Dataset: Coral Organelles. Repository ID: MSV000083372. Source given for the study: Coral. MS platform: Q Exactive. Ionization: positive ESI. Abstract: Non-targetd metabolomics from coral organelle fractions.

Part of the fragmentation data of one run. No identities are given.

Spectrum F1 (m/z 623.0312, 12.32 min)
| m/z | rel. int. |
|---|---|
| 287.9498 | 57 |
| 288.9299 | 39 |
| 289.9427 | 106 |
| 290.9301 | 51 |
| 291.9430 | 31 |
| 292.9178 | 34 |
| 311.9438 | 59 |
| 331.9539 | 110 |
| 333.9462 | 46 |
| 351.9596 | 93 |
| 352.9316 | 41 |
| 353.9541 | 45 |
| 354.9517 | 40 |
| 373.9658 | 51 |
| 391.9693 | 37 |
| 393.9674 | 95 |
| 395.9717 | 44 |
| 413.9757 | 120 |
| 415.9732 | 174 |
| 416.9639 | 56 |
| 455.9850 | 213 |
| 457.9836 | 53 |
| 475.9940 | 193 |
| 477.9895 | 403 |
| 478.9820 | 49 |
| 540.0052 | 999 |
| 541.0089 | 135 |
| 558.0165 | 296 |
| 559.0143 | 38 |
| 560.0092 | 31 |
| 602.0297 | 41 |
| 623.0343 | 872 |

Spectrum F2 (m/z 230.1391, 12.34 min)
| m/z | rel. int. |
|---|---|
| 107.0605 | 265 |
| 108.0639 | 60 |
| 116.9526 | 25 |
| 118.9649 | 25 |
| 120.9489 | 31 |
| 121.9737 | 25 |
| 124.0883 | 304 |
| 128.9665 | 22 |
| 131.0522 | 23 |
| 144.1377 | 22 |
| 148.0860 | 154 |
| 148.9296 | 28 |
| 149.0844 | 205 |
| 150.9550 | 45 |
| 151.0396 | 24 |
| 152.9491 | 26 |
| 156.1756 | 31 |
| 173.0837 | 33 |
| 186.1021 | 22 |
| 189.1139 | 114 |
| 190.1065 | 40 |
| 200.1168 | 33 |
| 202.0911 | 24 |
| 212.2374 | 25 |
| 226.1096 | 24 |
| 230.1387 | 999 |

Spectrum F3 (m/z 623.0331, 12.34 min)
| m/z | rel. int. |
|---|---|
| 168.0022 | 45 |
| 245.9369 | 30 |
| 267.9391 | 32 |
| 269.9370 | 80 |
| 287.9460 | 38 |
| 289.9405 | 85 |
| 290.9272 | 37 |
| 291.9424 | 50 |
| 309.9534 | 33 |
| 311.9438 | 42 |
| 329.9570 | 49 |
| 331.9529 | 154 |
| 332.9339 | 36 |
| 333.9526 | 38 |
| 351.9598 | 88 |
| 352.9460 | 33 |
| 353.9536 | 62 |
| 373.9624 | 33 |
| 393.9703 | 214 |
| 395.9635 | 44 |
| 411.9802 | 37 |
| 413.9774 | 137 |
| 415.9707 | 128 |
| 416.9597 | 42 |
| 433.9918 | 30 |
| 455.9881 | 171 |
| 457.9891 | 58 |
| 475.9939 | 237 |
| 476.9975 | 32 |
| 477.9905 | 386 |
| 478.9822 | 32 |
| 540.0047 | 999 |
| 541.0106 | 125 |
| 558.0184 | 301 |
| 623.0314 | 927 |

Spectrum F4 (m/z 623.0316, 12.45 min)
| m/z | rel. int. |
|---|---|
| 125.9917 | 48 |
| 269.9347 | 41 |
| 287.9459 | 44 |
| 289.9407 | 71 |
| 290.9255 | 53 |
| 291.9370 | 51 |
| 292.9220 | 34 |
| 329.9561 | 51 |
| 331.9502 | 116 |
| 333.9472 | 60 |
| 349.9664 | 41 |
| 351.9580 | 105 |
| 353.9549 | 36 |
| 373.9605 | 47 |
| 393.9696 | 221 |
| 395.9642 | 49 |
| 411.9810 | 35 |
| 413.9751 | 134 |
| 415.9729 | 185 |
| 455.9851 | 214 |
| 457.9828 | 49 |
| 475.9917 | 271 |
| 477.9886 | 416 |
| 478.9876 | 37 |
| 494.0047 | 33 |
| 540.0051 | 999 |
| 541.0057 | 118 |
| 558.0139 | 356 |
| 559.0149 | 42 |
| 623.0305 | 800 |

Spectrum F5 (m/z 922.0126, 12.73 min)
| m/z | rel. int. |
|---|---|
| 166.0276 | 25 |
| 178.9701 | 33 |
| 208.8804 | 29 |
| 221.9033 | 25 |
| 226.8934 | 54 |
| 246.8683 | 27 |
| 254.8838 | 32 |
| 266.9106 | 68 |
| 268.8856 | 23 |
| 280.8790 | 25 |
| 281.8918 | 25 |
| 282.8809 | 84 |
| 284.9189 | 27 |
| 289.9243 | 24 |
| 298.8805 | 26 |
| 301.1427 | 116 |
| 302.1382 | 36 |
| 318.7907 | 25 |
| 321.9131 | 24 |
| 391.1472 | 25 |
| 434.0746 | 30 |
| 534.8173 | 24 |
| 548.1263 | 30 |
| 574.8231 | 24 |
| 577.6733 | 35 |
| 602.0193 | 63 |
| 622.0296 | 80 |
| 677.9685 | 28 |
| 696.9067 | 27 |
| 705.9765 | 32 |
| 788.6437 | 25 |
| 867.3125 | 31 |
| 879.2379 | 43 |
| 895.2437 | 33 |
| 908.1285 | 27 |
| 922.0150 | 999 |

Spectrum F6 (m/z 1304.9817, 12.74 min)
| m/z | rel. int. |
|---|---|
| 622.0295 | 32 |
| 683.9549 | 139 |
| 685.9564 | 40 |
| 701.9626 | 999 |
| 702.9639 | 144 |
| 703.8945 | 24 |
| 703.9584 | 454 |
| 704.9630 | 33 |
| 711.9642 | 76 |
| 713.9690 | 31 |
| 724.9796 | 46 |
| 1304.9780 | 151 |

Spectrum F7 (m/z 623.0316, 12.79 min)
| m/z | rel. int. |
|---|---|
| 125.9919 | 40 |
| 245.9366 | 34 |
| 269.9364 | 42 |
| 287.9477 | 46 |
| 289.9431 | 65 |
| 290.9275 | 40 |
| 291.9387 | 47 |
| 311.9448 | 34 |
| 329.9600 | 40 |
| 331.9515 | 124 |
| 351.9583 | 102 |
| 353.9563 | 45 |
| 371.9689 | 35 |
| 373.9618 | 45 |
| 393.9688 | 224 |
| 395.9647 | 41 |
| 413.9744 | 152 |
| 415.9713 | 136 |
| 416.9589 | 34 |
| 455.9869 | 206 |
| 457.9821 | 70 |
| 475.9932 | 229 |
| 477.9887 | 390 |
| 478.9879 | 43 |
| 540.0054 | 999 |
| 541.0100 | 118 |
| 558.0162 | 319 |
| 559.0187 | 42 |
| 623.0330 | 904 |

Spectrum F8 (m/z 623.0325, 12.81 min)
| m/z | rel. int. |
|---|---|
| 247.9315 | 34 |
| 269.9357 | 40 |
| 287.9473 | 41 |
| 289.9408 | 61 |
| 290.9272 | 43 |
| 291.9359 | 36 |
| 309.9505 | 33 |
| 329.9577 | 37 |
| 331.9530 | 114 |
| 333.9489 | 37 |
| 351.9575 | 85 |
| 353.9548 | 50 |
| 373.9658 | 43 |
| 393.9698 | 229 |
| 395.9639 | 54 |
| 413.9755 | 142 |
| 415.9710 | 132 |
| 455.9855 | 223 |
| 457.9829 | 55 |
| 475.9920 | 216 |
| 477.9898 | 369 |
| 478.9862 | 50 |
| 540.0054 | 999 |
| 541.0078 | 123 |
| 558.0158 | 324 |
| 559.0152 | 43 |
| 623.0320 | 885 |

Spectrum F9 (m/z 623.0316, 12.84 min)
| m/z | rel. int. |
|---|---|
| 269.9369 | 44 |
| 287.9446 | 45 |
| 289.9436 | 80 |
| 290.9282 | 47 |
| 291.9381 | 40 |
| 329.9570 | 44 |
| 331.9522 | 114 |
| 333.9479 | 39 |
| 351.9583 | 86 |
| 353.9559 | 49 |
| 373.9621 | 44 |
| 393.9696 | 201 |
| 395.9646 | 41 |
| 413.9751 | 129 |
| 415.9716 | 145 |
| 455.9863 | 198 |
| 457.9849 | 67 |
| 475.9934 | 221 |
| 477.9888 | 349 |
| 478.9865 | 44 |
| 540.0053 | 999 |
| 541.0060 | 115 |
| 558.0164 | 331 |
| 559.0192 | 50 |
| 623.0319 | 872 |

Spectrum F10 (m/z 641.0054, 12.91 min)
| m/z | rel. int. |
|---|---|
| 181.0110 | 67 |
| 356.7965 | 70 |
| 392.8149 | 80 |
| 396.8643 | 72 |
| 451.8842 | 62 |
| 524.6947 | 68 |
| 540.0043 | 64 |
| 555.4502 | 68 |
| 557.6874 | 61 |
| 602.0208 | 999 |
| 603.0339 | 126 |
| 622.0417 | 133 |
| 623.0354 | 100 |
| 630.9927 | 105 |

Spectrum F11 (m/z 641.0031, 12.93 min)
| m/z | rel. int. |
|---|---|
| 238.9128 | 91 |
| 284.9347 | 91 |
| 329.9933 | 133 |
| 331.8297 | 86 |
| 354.9575 | 94 |
| 392.8702 | 86 |
| 411.0093 | 82 |
| 415.9607 | 100 |
| 419.1014 | 100 |
| 503.1528 | 88 |
| 540.0021 | 116 |
| 562.0183 | 91 |
| 597.9498 | 83 |
| 601.9360 | 82 |
| 602.0261 | 999 |
| 603.0262 | 117 |
| 604.0211 | 111 |
| 608.0588 | 92 |
| 622.0209 | 239 |
| 637.9799 | 83 |

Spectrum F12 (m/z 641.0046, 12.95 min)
| m/z | rel. int. |
|---|---|
| 423.3376 | 122 |
| 435.7769 | 118 |
| 483.7496 | 153 |
| 530.8757 | 183 |
| 537.9990 | 128 |
| 540.0028 | 201 |
| 575.7154 | 132 |
| 599.9732 | 122 |
| 602.0183 | 999 |
| 603.0236 | 352 |
| 622.0270 | 311 |

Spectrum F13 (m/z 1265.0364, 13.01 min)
| m/z | rel. int. |
|---|---|
| 622.0327 | 220 |
| 632.4135 | 46 |
| 644.0193 | 999 |
| 645.0074 | 176 |
| 646.0358 | 50 |

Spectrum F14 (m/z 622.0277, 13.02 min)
| m/z | rel. int. |
|---|---|
| 125.9914 | 8 |
| 204.9719 | 5 |
| 248.9794 | 5 |
| 269.9358 | 8 |
| 274.9337 | 6 |
| 287.9471 | 8 |
| 289.9422 | 12 |
| 290.9287 | 8 |
| 291.9377 | 7 |
| 292.9225 | 6 |
| 311.9456 | 6 |
| 329.9578 | 8 |
| 331.9499 | 19 |
| 333.9484 | 7 |
| 349.9642 | 6 |
| 351.9596 | 14 |
| 352.9426 | 5 |
| 353.9552 | 8 |
| 373.9627 | 7 |
| 391.9715 | 5 |
| 393.9701 | 40 |
| 395.9649 | 9 |
| 413.9749 | 26 |
| 415.9713 | 24 |
| 455.9879 | 36 |
| 457.9818 | 13 |
| 475.9928 | 40 |
| 477.9886 | 66 |
| 478.9874 | 8 |
| 540.0061 | 165 |
| 541.0101 | 17 |
| 558.0171 | 54 |
| 559.0190 | 6 |
| 622.0291 | 999 |

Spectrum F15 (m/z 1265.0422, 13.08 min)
| m/z | rel. int. |
|---|---|
| 622.0258 | 134 |
| 643.8719 | 48 |
| 644.0151 | 999 |
| 645.0116 | 222 |
| 646.0028 | 39 |
| 809.8066 | 44 |
| 973.4586 | 43 |
| 1135.6180 | 48 |

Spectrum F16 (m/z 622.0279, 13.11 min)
| m/z | rel. int. |
|---|---|
| 125.9916 | 7 |
| 204.9734 | 5 |
| 245.9379 | 7 |
| 248.9787 | 6 |
| 269.9350 | 8 |
| 274.9310 | 5 |
| 287.9448 | 6 |
| 289.9415 | 13 |
| 290.9272 | 8 |
| 291.9396 | 7 |
| 309.9506 | 6 |
| 311.9460 | 5 |
| 329.9569 | 8 |
| 331.9521 | 23 |
| 333.9481 | 7 |
| 351.9596 | 16 |
| 352.9439 | 5 |
| 353.9553 | 9 |
| 371.9677 | 5 |
| 373.9634 | 7 |
| 391.9754 | 5 |
| 393.9695 | 39 |
| 395.9686 | 9 |
| 413.9758 | 26 |
| 415.9714 | 28 |
| 455.9872 | 31 |
| 457.9808 | 10 |
| 475.9930 | 39 |
| 477.9890 | 68 |
| 478.9857 | 9 |
| 540.0057 | 168 |
| 541.0082 | 20 |
| 558.0159 | 53 |
| 559.0199 | 6 |
| 622.0294 | 999 |

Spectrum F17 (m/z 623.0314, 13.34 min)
| m/z | rel. int. |
|---|---|
| 204.9726 | 33 |
| 269.9345 | 50 |
| 287.9453 | 43 |
| 289.9422 | 55 |
| 290.9256 | 54 |
| 291.9345 | 34 |
| 311.9484 | 35 |
| 329.9572 | 46 |
| 331.9528 | 118 |
| 333.9480 | 41 |
| 349.9613 | 31 |
| 351.9605 | 98 |
| 352.9427 | 32 |
| 353.9535 | 49 |
| 393.9686 | 239 |
| 395.9648 | 40 |
| 413.9765 | 147 |
| 415.9719 | 116 |
| 416.9606 | 35 |
| 455.9869 | 194 |
| 457.9816 | 78 |
| 475.9919 | 227 |
| 477.9878 | 382 |
| 478.9859 | 44 |
| 540.0059 | 999 |
| 541.0096 | 109 |
| 558.0158 | 311 |
| 559.0179 | 44 |
| 623.0328 | 839 |

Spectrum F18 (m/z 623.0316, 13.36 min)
| m/z | rel. int. |
|---|---|
| 247.9328 | 35 |
| 269.9367 | 34 |
| 287.9442 | 37 |
| 289.9415 | 79 |
| 290.9253 | 40 |
| 291.9369 | 38 |
| 309.9488 | 41 |
| 311.9456 | 38 |
| 329.9584 | 46 |
| 331.9530 | 116 |
| 333.9478 | 38 |
| 351.9599 | 102 |
| 353.9551 | 54 |
| 373.9628 | 37 |
| 393.9707 | 234 |
| 395.9636 | 41 |
| 413.9753 | 148 |
| 415.9715 | 127 |
| 455.9860 | 188 |
| 457.9832 | 57 |
| 475.9932 | 222 |
| 477.9885 | 388 |
| 478.9861 | 45 |
| 540.0055 | 999 |
| 541.0087 | 119 |
| 558.0153 | 313 |
| 559.0188 | 53 |
| 623.0317 | 909 |

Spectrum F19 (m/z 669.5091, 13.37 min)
| m/z | rel. int. |
|---|---|
| 140.0759 | 31 |
| 269.9461 | 35 |
| 520.0007 | 56 |
| 539.9169 | 29 |
| 540.0153 | 98 |
| 595.9203 | 35 |
| 602.0428 | 132 |
| 603.0180 | 48 |
| 621.9092 | 31 |
| 622.0342 | 999 |
| 623.0418 | 226 |
| 624.0521 | 84 |
| 641.0111 | 53 |

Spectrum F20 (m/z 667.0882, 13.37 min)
| m/z | rel. int. |
|---|---|
| 270.9861 | 21 |
| 292.9285 | 23 |
| 352.9537 | 28 |
| 354.9267 | 25 |
| 413.9853 | 27 |
| 415.9677 | 26 |
| 420.7803 | 23 |
| 433.9840 | 24 |
| 455.9889 | 31 |
| 456.0247 | 29 |
| 494.0094 | 27 |
| 499.9983 | 31 |
| 540.0081 | 108 |
| 602.0287 | 53 |
| 603.0123 | 27 |
| 608.0261 | 23 |
| 621.9460 | 67 |
| 622.0289 | 999 |
| 622.8866 | 25 |
| 623.0281 | 137 |

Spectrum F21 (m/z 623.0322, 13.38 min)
| m/z | rel. int. |
|---|---|
| 245.9365 | 34 |
| 269.9338 | 41 |
| 287.9470 | 48 |
| 289.9420 | 75 |
| 290.9264 | 37 |
| 291.9368 | 37 |
| 309.9503 | 33 |
| 329.9564 | 41 |
| 331.9527 | 109 |
| 333.9480 | 40 |
| 349.9618 | 38 |
| 351.9600 | 92 |
| 352.9418 | 37 |
| 353.9544 | 43 |
| 373.9625 | 34 |
| 391.9749 | 33 |
| 393.9686 | 235 |
| 395.9627 | 35 |
| 413.9756 | 144 |
| 415.9704 | 125 |
| 455.9857 | 220 |
| 457.9817 | 68 |
| 475.9919 | 240 |
| 477.9882 | 403 |
| 478.9861 | 56 |
| 540.0045 | 999 |
| 541.0085 | 125 |
| 558.0163 | 334 |
| 559.0181 | 43 |
| 623.0319 | 867 |

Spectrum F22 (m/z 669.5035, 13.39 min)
| m/z | rel. int. |
|---|---|
| 207.9431 | 39 |
| 210.9573 | 36 |
| 229.9418 | 46 |
| 391.9793 | 35 |
| 520.0238 | 33 |
| 540.0189 | 101 |
| 602.0227 | 231 |
| 621.9542 | 66 |
| 622.0316 | 999 |
| 623.0301 | 255 |
| 624.0414 | 62 |
| 638.9905 | 36 |
| 641.0020 | 45 |
| 641.5153 | 35 |
| 649.0097 | 68 |

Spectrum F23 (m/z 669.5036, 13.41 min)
| m/z | rel. int. |
|---|---|
| 175.0291 | 30 |
| 201.9587 | 35 |
| 337.1727 | 27 |
| 444.9373 | 29 |
| 539.9627 | 29 |
| 559.0275 | 29 |
| 583.0235 | 32 |
| 602.0282 | 109 |
| 622.0305 | 999 |
| 623.0237 | 135 |
| 641.0070 | 60 |
| 641.4988 | 30 |
| 649.9651 | 32 |

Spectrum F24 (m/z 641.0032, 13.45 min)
| m/z | rel. int. |
|---|---|
| 248.0512 | 43 |
| 258.0087 | 41 |
| 263.0785 | 44 |
| 455.9722 | 58 |
| 518.0024 | 122 |
| 539.9660 | 54 |
| 542.0010 | 45 |
| 582.0250 | 41 |
| 602.0195 | 999 |
| 603.0242 | 139 |
| 622.0374 | 53 |
| 631.0425 | 46 |

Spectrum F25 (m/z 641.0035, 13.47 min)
| m/z | rel. int. |
|---|---|
| 269.1452 | 69 |
| 388.8122 | 73 |
| 393.9664 | 89 |
| 500.0077 | 114 |
| 518.0042 | 92 |
| 520.0140 | 85 |
| 531.0640 | 62 |
| 582.0186 | 126 |
| 602.0222 | 999 |
| 603.0171 | 184 |
| 604.0118 | 67 |
| 622.0280 | 73 |

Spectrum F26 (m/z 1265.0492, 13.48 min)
| m/z | rel. int. |
|---|---|
| 532.9021 | 45 |
| 598.8548 | 43 |
| 622.0215 | 122 |
| 644.0098 | 999 |
| 645.0076 | 238 |
| 662.0171 | 45 |
| 831.8018 | 48 |
| 838.2756 | 54 |
| 960.1820 | 62 |
| 1223.5583 | 47 |

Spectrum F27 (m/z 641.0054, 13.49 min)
| m/z | rel. int. |
|---|---|
| 250.0162 | 48 |
| 517.9979 | 120 |
| 538.0145 | 41 |
| 541.0321 | 50 |
| 561.9977 | 45 |
| 582.0065 | 65 |
| 602.0253 | 999 |
| 603.0268 | 170 |
| 623.0500 | 46 |
| 638.9848 | 41 |
| 641.0033 | 132 |

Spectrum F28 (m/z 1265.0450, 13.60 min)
| m/z | rel. int. |
|---|---|
| 482.9009 | 37 |
| 622.0301 | 130 |
| 624.0180 | 35 |
| 643.9095 | 54 |
| 644.0109 | 999 |
| 644.8121 | 43 |
| 645.0161 | 158 |
| 646.0290 | 48 |
| 867.6791 | 45 |
| 910.8839 | 42 |
| 947.7790 | 41 |
| 1132.2483 | 36 |

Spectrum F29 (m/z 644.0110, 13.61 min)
| m/z | rel. int. |
|---|---|
| 206.9725 | 52 |
| 288.9250 | 62 |
| 351.9617 | 56 |
| 363.0080 | 49 |
| 413.9850 | 71 |
| 517.9884 | 145 |
| 538.0240 | 50 |
| 562.0150 | 55 |
| 582.0231 | 183 |
| 602.0269 | 999 |
| 603.0292 | 83 |
| 639.9783 | 121 |
| 641.0573 | 52 |
| 644.0154 | 465 |

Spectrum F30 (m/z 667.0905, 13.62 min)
| m/z | rel. int. |
|---|---|
| 340.0013 | 26 |
| 345.8751 | 26 |
| 393.7337 | 28 |
| 413.9864 | 33 |
| 455.9874 | 52 |
| 457.9836 | 35 |
| 477.9974 | 30 |
| 497.7347 | 33 |
| 540.0082 | 68 |
| 558.0159 | 42 |
| 561.9967 | 27 |
| 582.0164 | 31 |
| 598.9766 | 30 |
| 602.0200 | 112 |
| 621.9807 | 100 |
| 622.0317 | 999 |
| 623.0345 | 165 |
| 624.0223 | 36 |
| 624.0549 | 33 |
| 656.9766 | 35 |

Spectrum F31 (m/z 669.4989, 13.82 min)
| m/z | rel. int. |
|---|---|
| 340.0100 | 39 |
| 369.9735 | 42 |
| 373.9657 | 40 |
| 426.9844 | 40 |
| 475.9960 | 93 |
| 478.0054 | 41 |
| 518.0125 | 38 |
| 519.9987 | 69 |
| 540.0152 | 106 |
| 558.0217 | 42 |
| 583.0137 | 35 |
| 602.0300 | 104 |
| 621.9272 | 51 |
| 622.0287 | 999 |
| 623.0359 | 205 |
| 631.5278 | 63 |

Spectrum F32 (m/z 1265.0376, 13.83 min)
| m/z | rel. int. |
|---|---|
| 165.0632 | 49 |
| 622.0430 | 105 |
| 644.0085 | 999 |
| 645.0112 | 144 |
| 645.8328 | 46 |
| 646.0280 | 44 |
| 683.7019 | 49 |
| 788.2442 | 51 |
| 828.8886 | 49 |
| 989.4435 | 44 |

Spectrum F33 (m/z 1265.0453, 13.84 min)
| m/z | rel. int. |
|---|---|
| 389.9882 | 80 |
| 594.6007 | 58 |
| 622.0112 | 136 |
| 623.0833 | 52 |
| 643.9313 | 98 |
| 644.0156 | 999 |
| 645.0074 | 123 |
| 645.7928 | 60 |
| 708.8907 | 52 |
| 1046.3920 | 74 |

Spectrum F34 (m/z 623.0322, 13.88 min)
| m/z | rel. int. |
|---|---|
| 245.9360 | 41 |
| 269.9373 | 34 |
| 287.9467 | 48 |
| 289.9417 | 83 |
| 290.9257 | 53 |
| 291.9365 | 43 |
| 309.9509 | 37 |
| 311.9464 | 44 |
| 329.9568 | 49 |
| 331.9525 | 131 |
| 333.9489 | 37 |
| 351.9586 | 109 |
| 353.9537 | 64 |
| 373.9638 | 43 |
| 393.9694 | 267 |
| 395.9635 | 41 |
| 411.9816 | 37 |
| 413.9757 | 166 |
| 415.9714 | 169 |
| 455.9855 | 221 |
| 457.9813 | 69 |
| 475.9913 | 255 |
| 477.9885 | 399 |
| 478.9911 | 56 |
| 540.0057 | 999 |
| 541.0094 | 132 |
| 558.0162 | 344 |
| 559.0201 | 44 |
| 623.0317 | 948 |

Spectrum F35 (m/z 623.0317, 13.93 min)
| m/z | rel. int. |
|---|---|
| 269.9369 | 59 |
| 287.9470 | 46 |
| 289.9428 | 78 |
| 290.9250 | 41 |
| 291.9406 | 54 |
| 309.9510 | 36 |
| 329.9576 | 59 |
| 331.9520 | 112 |
| 333.9472 | 41 |
| 351.9577 | 82 |
| 353.9536 | 68 |
| 373.9614 | 45 |
| 393.9702 | 245 |
| 395.9652 | 51 |
| 413.9754 | 146 |
| 415.9706 | 138 |
| 455.9865 | 203 |
| 457.9819 | 66 |
| 475.9922 | 261 |
| 477.9888 | 394 |
| 478.9886 | 44 |
| 540.0054 | 999 |
| 541.0092 | 126 |
| 558.0157 | 348 |
| 559.0246 | 36 |
| 623.0318 | 987 |

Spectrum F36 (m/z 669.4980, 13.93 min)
| m/z | rel. int. |
|---|---|
| 309.9464 | 38 |
| 540.0091 | 62 |
| 582.0181 | 67 |
| 602.0211 | 181 |
| 603.0054 | 41 |
| 603.0474 | 40 |
| 622.0308 | 999 |
| 623.0269 | 163 |
| 624.0380 | 70 |
| 627.7774 | 39 |
| 641.4881 | 42 |
| 658.0019 | 64 |

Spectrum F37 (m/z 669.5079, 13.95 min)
| m/z | rel. int. |
|---|---|
| 540.0093 | 92 |
| 587.6692 | 36 |
| 602.0193 | 171 |
| 621.9672 | 89 |
| 622.0297 | 999 |
| 623.0472 | 107 |
| 641.4453 | 33 |
| 648.9662 | 28 |
| 658.0015 | 45 |
| 660.0015 | 36 |

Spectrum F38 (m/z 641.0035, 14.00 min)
| m/z | rel. int. |
|---|---|
| 176.9684 | 45 |
| 300.9786 | 45 |
| 352.9619 | 33 |
| 393.9636 | 59 |
| 456.0037 | 33 |
| 477.9770 | 36 |
| 538.0131 | 60 |
| 539.9956 | 77 |
| 582.0189 | 94 |
| 602.0222 | 999 |
| 603.0168 | 130 |
| 637.9777 | 63 |
| 640.9966 | 119 |

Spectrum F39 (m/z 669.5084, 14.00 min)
| m/z | rel. int. |
|---|---|
| 254.9853 | 39 |
| 351.9543 | 55 |
| 393.9714 | 46 |
| 412.7321 | 48 |
| 417.8920 | 43 |
| 434.9608 | 42 |
| 455.9885 | 60 |
| 477.9767 | 44 |
| 528.8629 | 43 |
| 540.0011 | 130 |
| 558.0189 | 38 |
| 602.0151 | 175 |
| 621.9556 | 134 |
| 622.0257 | 999 |
| 622.8273 | 46 |
| 623.0273 | 159 |
| 637.9207 | 39 |
| 639.4765 | 43 |

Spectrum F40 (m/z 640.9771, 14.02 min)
| m/z | rel. int. |
|---|---|
| 228.9577 | 40 |
| 361.9048 | 39 |
| 517.9937 | 55 |
| 519.9857 | 53 |
| 536.5074 | 41 |
| 539.9498 | 44 |
| 539.9955 | 48 |
| 581.9805 | 57 |
| 601.8431 | 54 |
| 601.9975 | 999 |
| 602.9937 | 166 |
| 603.0588 | 49 |
| 619.9747 | 76 |
| 622.0052 | 52 |
| 626.8514 | 37 |
| 632.9840 | 62 |
| 637.9430 | 37 |
